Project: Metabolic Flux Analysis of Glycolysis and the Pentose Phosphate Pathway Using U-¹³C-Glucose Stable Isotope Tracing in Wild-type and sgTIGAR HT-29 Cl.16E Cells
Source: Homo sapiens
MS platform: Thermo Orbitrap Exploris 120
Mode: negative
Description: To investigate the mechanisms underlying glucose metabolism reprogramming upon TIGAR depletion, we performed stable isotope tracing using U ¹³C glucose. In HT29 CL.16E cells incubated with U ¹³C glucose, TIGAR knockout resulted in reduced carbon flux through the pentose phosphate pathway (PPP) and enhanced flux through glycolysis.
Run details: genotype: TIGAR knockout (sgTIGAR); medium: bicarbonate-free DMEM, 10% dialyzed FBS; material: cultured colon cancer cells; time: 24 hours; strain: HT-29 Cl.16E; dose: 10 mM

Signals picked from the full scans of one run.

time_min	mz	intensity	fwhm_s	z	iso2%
4.16	167.066	1.6e6	1	-	-
4.16	281.022	1.0e6	1	-	-
4.16	89.024	9.2e5	5	-	-
4.16	247.104	8.3e5	1	-	-
4.16	453.205	5.0e5	1	-	-
4.16	146.966	3.2e5	1	-	-
4.16	105.038	3.2e5	2	-	-
4.16	239.077	1.5e6	1	-	-
4.16	149.046	1.1e6	1	-	-
4.16	130.087	7.3e5	6	-	-
4.16	85.004	6.4e5	2	-	-
4.16	161.046	6.4e5	1	-	-
4.16	158.043	6.0e5	1	-	-
4.16	101.024	3.1e5	1	-	-
4.17	92.034	1.7e6	3	-	-
4.17	260.088	1.5e6	2	-	-
4.17	229.081	1.1e6	1	-	-
4.17	178.007	6.9e5	1	-	-
4.17	205.090	4.4e5	1	-	-
4.17	728.144	1.7e6	1	-	-
4.17	478.100	1.4e6	1	-	-
4.17	396.097	1.1e6	1	-	-
4.17	255.057	1.0e6	2	-	-
4.17	212.065	8.5e5	2	-	-
4.17	206.010	8.5e5	1	-	-
4.18	501.066	2.0e6	2	-	-
4.18	337.060	1.9e6	1	-	-
4.18	747.075	1.9e6	2	-	-
4.18	626.043	1.3e6	1	-	-
4.18	386.042	1.0e6	1	-	-
4.18	403.000	7.3e5	3	-	-
4.18	528.985	1.2e6	3	-	-
4.18	76.897	1.1e6	2	-	-
4.18	86.009	7.7e5	1	-	-
4.18	156.028	6.2e5	1	-	-
4.19	550.048	8.2e5	1	-	-
4.19	829.079	7.0e5	1	-	-
4.19	619.019	1.4e6	6	-	-
4.19	282.976	1.3e6	6	-	-
4.19	701.023	1.3e6	7	-	-
4.19	1032.069	1.2e6	1	-	-
4.19	468.045	6.7e5	2	-	-
4.20	387.008	1.9e6	2	-	-
4.20	118.970	1.3e6	4	-	-
4.20	694.077	1.3e6	2	-	-
4.20	692.991	1.2e6	6	-	-
4.20	455.013	1.2e6	4	-	-
4.20	364.979	1.1e6	3	-	-
4.20	76.256	6.6e5	2	-	-
4.20	990.566	6.2e5	1	-	-
4.20	198.975	1.7e6	3	-	-
4.20	855.000	1.1e6	5	-	-
4.20	124.002	8.2e5	5	-	-
4.20	447.035	7.7e5	2	-	-
4.20	137.759	6.4e5	3	-	-
4.21	636.043	1.8e6	5	-	-
4.21	1043.551	1.5e6	7	2	-
4.21	607.053	9.8e5	3	-	-
4.21	390.034	6.2e5	2	-	-
4.21	800.049	1.3e6	5	-	-
4.21	209.004	9.2e5	4	-	-
4.21	920.547	1.6e6	8	-	-
4.22	70.449	2.0e6	3	-	-
4.22	291.007	1.9e6	4	-	-
4.22	772.997	1.2e6	7	-	-
4.22	879.546	1.2e6	2	-	-
4.22	88.672	8.5e5	9	-	-
4.22	106.784	1.3e6	6	-	-
4.22	607.042	9.7e5	4	-	-
4.22	158.260	5.9e5	3	-	-
4.23	537.017	2.0e6	5	-	-
4.23	345.015	8.8e5	2	-	-
4.23	70.449	1.9e6	7	-	-
4.23	127.001	1.9e6	8	-	-
4.23	591.024	9.6e5	2	-	-
4.24	96.757	8.6e5	6	-	-
4.24	117.258	5.9e5	7	-	-
4.24	178.761	4.6e5	6	-	-
4.24	986.012	1.9e6	2	-	-
4.25	944.007	9.5e5	1	-	-
4.25	470.021	6.9e5	4	-	-
4.26	932.026	2.0e6	7	-	-
4.26	973.529	1.3e6	7	-	-
4.26	879.546	7.1e5	3	-	-
4.26	365.063	5.2e5	2	-	-
4.26	891.025	1.7e6	6	-	-
4.26	850.024	1.3e6	2	-	-
4.26	838.042	9.9e5	1	-	-
4.27	387.010	2.0e6	9	-	-
4.27	373.011	1.6e6	5	-	-
4.27	308.031	7.6e5	4	-	-
4.27	387.013	1.8e6	6	-	-
4.27	305.007	7.4e5	8	-	-
4.27	832.734	5.8e5	2	-	-
4.27	263.012	5.0e5	2	-	-
4.28	173.054	7.7e5	4	-	-
4.28	106.784	1.1e6	1	-	-
4.29	1014.029	2.0e6	3	2	-
4.29	813.015	1.3e6	17	-	-
4.29	715.070	8.9e5	2	-	-
